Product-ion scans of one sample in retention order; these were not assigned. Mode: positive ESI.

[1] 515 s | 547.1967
strong (>30%): 337.1036 233.0794
medium (5-30%): 338.0907 338.1132 545.1210 443.0101 545.4591 337.0273 230.9776 500.9471 339.1230 286.1905 235.1206 207.0646 493.0409 374.2390 185.8921 413.2722
weak (<5%): 396.0167

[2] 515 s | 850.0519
strong (>30%): 807.9968
medium (5-30%): 850.0488 337.1038 808.9985 365.1276 231.1915 249.9210 675.9222 737.4897 149.0923 767.4924 214.1565 655.9806 365.0917 366.1486 561.3312 246.9099 319.9258 396.3430 540.4318 152.9812 215.1728 173.1520 450.9125 736.5712 539.4536 550.4976 283.2529

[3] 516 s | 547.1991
strong (>30%): 337.1077
medium (5-30%): 233.0752 338.0931 337.0650 234.0974 545.4515 256.2264 208.1358 339.1140 213.1180 305.1362 306.1387 490.0940 545.4187 337.0213 365.1461
weak (<5%): 500.8590

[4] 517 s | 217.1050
strong (>30%): 217.1049
medium (5-30%): 217.0561
weak (<5%): 217.1421

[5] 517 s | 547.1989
strong (>30%): 337.1068
medium (5-30%): 337.0415 338.1025 234.0835 202.1614 388.2322 233.0870 261.1826 309.3038 365.9370 376.9480 338.0734 340.6749 510.4412 337.2873
weak (<5%): 339.0626 155.1446

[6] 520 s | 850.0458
strong (>30%): 807.9892 337.1086 850.0476 233.1711
medium (5-30%): 258.1425 365.1397 101.0999 808.9561 675.9625 808.9989 451.9526 809.0594 320.9165 243.1735 97.0975 283.2407 173.1541 181.0828 235.0640 495.9475 290.1551 575.0231 807.3618 255.1581 268.0037 319.8482 365.0738 709.1512

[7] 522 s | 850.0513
strong (>30%): 807.9963 337.0975 807.9299
medium (5-30%): 338.0917 337.0499 181.0959 233.1641 539.3478 675.9551 226.9254 447.2870 718.4904 249.8947 365.1370 371.3041 337.9387 436.9504 366.1334 696.0446 99.0796 114.0257 245.1452 379.2724 676.0007 248.9851 134.0809 709.1765 173.1290

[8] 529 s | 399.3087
strong (>30%): 399.3082
medium (5-30%): 337.1256 261.1201 339.3514 397.1542 165.1463 229.1531 243.2045 163.0497 343.2173 397.2750
weak (<5%): 397.4615

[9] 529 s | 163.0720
strong (>30%): 163.0713
medium (5-30%): 105.0365

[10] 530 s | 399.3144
strong (>30%): 163.0635 337.0871 261.1018 208.8966 149.1331 330.9839 123.1047 354.9858 397.3050 397.2547 397.3734 338.3171
medium (5-30%): 314.1940 203.1685

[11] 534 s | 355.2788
strong (>30%): 355.2746
medium (5-30%): 331.9113 259.2279 331.3116

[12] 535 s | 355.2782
strong (>30%): 355.2822
medium (5-30%): 155.1097 170.9945

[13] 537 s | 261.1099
strong (>30%): 261.1068
medium (5-30%): 261.0201 261.1908

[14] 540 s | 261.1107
strong (>30%): 261.1124
weak (<5%): 247.7644

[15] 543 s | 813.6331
strong (>30%): 291.2010 117.0895 337.0816 795.5405 99.0845 661.5393 176.1318 339.3181 365.1308 811.6987 633.4729 809.6813 275.1653 256.0935 385.2722 283.2028 678.5348 135.1201 810.5732 115.0766 810.0233 338.1126 515.3374 236.1159 342.2041 676.5543 677.5974 563.3882

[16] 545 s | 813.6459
strong (>30%): 813.6391
medium (5-30%): 337.1000 159.1358
weak (<5%): 291.2120 810.7069 283.2582 115.0779 441.3434 259.1158 299.1408 438.2581 510.2173 811.6005 233.1698 242.0604 364.2227 281.1048 435.2586 588.3889 620.3511 677.5189 423.1901 365.1441 549.4372 448.2887 809.5828 811.4352 737.4474

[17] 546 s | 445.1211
strong (>30%): 359.0244 429.0918 360.0312
medium (5-30%): 361.0225 430.1102 443.3263 445.1166 431.0945 149.0432 390.1713 430.0918 265.9996 239.0996 147.0384 172.0371 179.0682 287.1163 431.0713 167.0550 358.9543 389.0970 299.0642 359.9717 390.8680 340.9911 244.2142 360.9949 225.0092

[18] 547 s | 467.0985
strong (>30%): 467.0985
medium (5-30%): 464.2710 465.3689 365.1379 400.2363 190.9096 361.0138 286.0112 283.1610
weak (<5%): 464.3284

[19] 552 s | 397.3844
strong (>30%): 397.3806
medium (5-30%): 109.1052 395.3734 163.1410 337.0909 201.1666 161.1390 337.0542 174.1424 189.1227 395.3291 229.1867 173.1180 243.2065 338.1227 395.1996 273.2688 135.1024 181.0330 301.2739 265.1056 289.2404
weak (<5%): 271.1911

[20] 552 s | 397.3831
strong (>30%): 397.3839 337.1025 286.2657 161.1230
medium (5-30%): 147.1141 194.2053 193.1698 109.0906 230.1896 257.2047 147.0757 231.2059 337.0702 395.3590 139.1497 255.2184 338.3431 215.1763 363.2689 173.1373 386.2046 111.1230 175.1339 229.1823 201.1422

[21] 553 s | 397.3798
strong (>30%): 397.3795 337.0910 395.3585 161.1283 135.1092 147.1199
medium (5-30%): 163.1270 95.0851 381.3231 243.2154 203.1342 139.1469 175.1332 313.2747 299.1122 83.0577 177.1582 165.1508 94.0674 295.1715 201.1672 215.1813 261.2225 275.2501 229.1792 338.1060 133.0707 273.2585

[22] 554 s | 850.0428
strong (>30%): 807.9952 809.0044
medium (5-30%): 283.2620 693.9761 173.1348 175.1352 431.9672 101.0673 661.4219 373.1008 115.0831 807.9135 847.6536 161.1350 411.9362 847.6047 292.1974 391.9031 115.1113 388.2151 476.3243 831.5132 359.9370 191.0887 377.9792 233.1729 368.9892 763.5435

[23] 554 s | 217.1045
strong (>30%): 217.1052
medium (5-30%): 159.9778

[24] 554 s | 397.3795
strong (>30%): 337.1094 247.2301 129.0714 151.1422 186.1313 327.1977 161.1371 95.0883 244.2174 137.1055 141.0063 173.1275 369.3311 178.1693 337.0583 337.1638 395.3916

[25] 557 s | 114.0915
strong (>30%): 114.0890 114.0565
medium (5-30%): 114.4267 114.5498
weak (<5%): 114.2042

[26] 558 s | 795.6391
strong (>30%): 795.6320
medium (5-30%): 793.6249 467.8052 309.2835 255.2041
weak (<5%): 471.3157 725.8083 387.2231 337.1031 381.2248 569.3539 792.7274 315.1191 504.3276 609.8187 793.2632 101.0939 563.3600 791.8801 489.3573 621.4222 467.1548 389.2398 175.1381 283.2706 630.4428 226.0738 384.2408

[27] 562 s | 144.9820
strong (>30%): 121.9656
medium (5-30%): 131.9634 122.2126
weak (<5%): 122.7814

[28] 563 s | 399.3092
strong (>30%): 171.0498 233.0889 194.0312 338.3409 329.1776 397.3439 243.2107 163.1579 381.3473 397.2672 105.0347 338.8702
medium (5-30%): 163.0838

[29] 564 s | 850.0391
strong (>30%): 807.9959 807.9447 365.1390 850.0422 173.1489
medium (5-30%): 283.9193 238.9434 115.1076 388.7661 397.2735 117.0863 175.1293 291.2023 501.3938 300.2724 262.1972 283.2674 675.9876 255.1049 338.0854 305.1210 656.9633 273.1848 523.8986 233.1602 323.2338 338.1194 441.3162

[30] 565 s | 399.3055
strong (>30%): 161.1338 397.3899 175.9985 271.2294 123.1175 397.2943 257.2180
medium (5-30%): 378.7137 337.0829 163.0730 337.2474

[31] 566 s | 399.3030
strong (>30%): 399.2976 337.0908
medium (5-30%): 397.3080 397.3778 279.1259 163.0705 382.0468 338.0928 303.3120 163.1417 243.2143 397.6573 397.2748

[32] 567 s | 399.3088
strong (>30%): 199.0753 243.2041 161.1341 396.9682 337.1042 353.2399 163.0674 293.0522 397.3810 230.0849

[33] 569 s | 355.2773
strong (>30%): 355.2819
medium (5-30%): 313.0591 135.1199 263.1195 353.2255 225.0956 331.3061 331.0705

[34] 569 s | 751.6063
strong (>30%): 751.6033
medium (5-30%): 283.2585
weak (<5%): 505.3253 749.5609 469.3375 327.2159 117.0884 457.8160 284.2774 483.3500 309.2630 314.1995 304.2066 432.3097 471.2707 172.0245 345.2366 408.2296 463.1618 748.6681 479.3686 463.2587 465.3328 748.5632 749.6161 725.4683 293.2080 619.3967

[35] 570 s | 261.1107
strong (>30%): 261.1107
medium (5-30%): 201.0904

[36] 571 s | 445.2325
strong (>30%): 443.3246 315.0977 157.9869 443.2558 359.0090 132.0931 203.0057 289.1067 442.3649 358.9846
medium (5-30%): 179.0417 179.0689 259.0451 389.1818 427.3492

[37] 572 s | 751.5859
strong (>30%): 283.2539 311.2505 748.6068 749.5919 469.3370 99.0815 328.2791 284.2346 486.3161 585.4639 409.2194 101.0930 365.1142 121.1000 309.2593 493.3602 159.1428 235.1553 471.3240 233.1371 413.2606 95.0844 325.2972 356.2638 261.1041 441.9930 351.1438 488.3019

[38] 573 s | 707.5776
strong (>30%): 365.1340 707.5822 366.1386
medium (5-30%): 283.2681 175.1376 705.5609 233.1783 117.0906 311.2676 349.2480 108.0935 310.1865 234.1628 429.2710 117.0499 466.3347 309.2991 337.1080 245.2305
weak (<5%): 231.1681 273.1830 389.2597 337.0812 157.1129 447.2769 87.0447 186.0958 280.2626

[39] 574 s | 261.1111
strong (>30%): 261.1099
medium (5-30%): 233.9005

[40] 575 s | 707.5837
strong (>30%): 365.1365 707.5748 366.1369
medium (5-30%): 117.0887 175.1326 367.1390 118.0935 291.2067 705.5415 337.0898 705.5786 337.0528
weak (<5%): 284.2627 233.1795 115.0983 415.3778 313.1982 657.5007 564.3884 257.1555 366.0769 505.3471 506.2924 397.0539 680.4544 253.1462 391.2201 285.2443

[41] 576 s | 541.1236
strong (>30%): 541.1290
medium (5-30%): 199.1640 507.0772 505.4118 300.0670 267.0037 510.7321 539.4173 225.0315 301.0424

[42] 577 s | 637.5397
strong (>30%): 637.5364
medium (5-30%): 325.2006 338.0979 339.1541 397.3410 292.1662 353.2785 635.4442 297.2399 321.1319
weak (<5%): 217.1935 337.1090 635.5605 276.1259 97.0804 411.7894 630.9149 635.5137 365.1239

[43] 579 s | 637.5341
strong (>30%): 637.5329
medium (5-30%): 635.5502 163.1565 325.2106 353.2411 394.3798 321.1286 135.1050 632.2462
weak (<5%): 325.1693 167.0907 371.0983 635.1862 265.2544 337.0328

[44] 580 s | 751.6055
strong (>30%): 751.6038
weak (<5%): 748.5953 749.5903 337.1082 747.4621 162.1309 255.2410 261.2252 271.2445 275.1717 286.2571 749.4640 309.2756 371.2431 546.3687 706.5724 323.2600 483.4020 185.1189 469.3659 686.4304 217.1823 749.6540 337.2418 408.3411 469.2987 340.2436 747.6271

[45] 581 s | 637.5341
strong (>30%): 637.5349
medium (5-30%): 337.1036 635.5244 283.2457
weak (<5%): 163.1411 634.5120 187.1406 447.2942 224.1909 493.2280 635.4348 309.2716 262.2179 216.1816 325.1871 560.0367 445.2314 459.3703 600.5369 618.5759 603.4561 457.3635

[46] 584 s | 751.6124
strong (>30%): 751.6076
medium (5-30%): 748.5815
weak (<5%): 749.5919 469.2837 749.7822 469.3543 132.9955 337.0736 109.0995 364.2433 743.4711 365.1433 691.5734 93.0629 681.5062 351.3211 749.5560 387.1786 691.6022 734.5015 747.6456 365.1273 469.2487 748.6572 749.5153 733.6904 551.4464 366.0842

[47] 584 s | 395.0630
strong (>30%): 337.1042 338.1072
medium (5-30%): 163.0773 295.1672 253.2017 379.3153 275.2744 255.1757 393.2946 187.1439 357.1889

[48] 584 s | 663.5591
strong (>30%): 663.5549
medium (5-30%): 661.4912 351.1680 330.2220 647.5629 207.1710 215.1512 262.2436 95.0859 157.1037 284.2770 123.1193 266.3171 303.2680 283.2618 351.2243 661.5585 497.2109 661.4218 463.3503
weak (<5%): 641.0460 535.3873 303.1686 656.2675 192.7965 659.8065 160.0954

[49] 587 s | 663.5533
strong (>30%): 663.5535
medium (5-30%): 365.1464 311.2746 661.6136
weak (<5%): 284.2661 622.4009 337.1303 179.1832 283.2585 381.2905 302.9498 496.1429 528.7165 271.2176 660.4966 660.6290 333.1448 351.2129 366.1444 383.2877 529.4653 492.3359 534.3634 325.1722 351.1350 648.6160 351.1075 402.0042

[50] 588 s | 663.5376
strong (>30%): 283.2511 337.0898 365.1042 351.1253 495.3295 262.2518 262.1157 350.2426 553.4631 109.1065 114.0997 285.2564 367.3123 316.0062 661.5479 660.5352
medium (5-30%): 441.2064 320.2256 365.1462 496.2521 445.2260 503.4473 429.3163 319.2138 432.3908

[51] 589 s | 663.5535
strong (>30%): 663.5456
medium (5-30%): 661.5374 309.2777 661.4728 233.1458 311.2612 337.0953 284.2585 661.5828
weak (<5%): 352.2279 411.3531 660.5615 291.1275 599.9985 496.2441 615.9832 262.2495 401.7807 643.2248 365.1402 467.3280

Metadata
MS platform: maXis
This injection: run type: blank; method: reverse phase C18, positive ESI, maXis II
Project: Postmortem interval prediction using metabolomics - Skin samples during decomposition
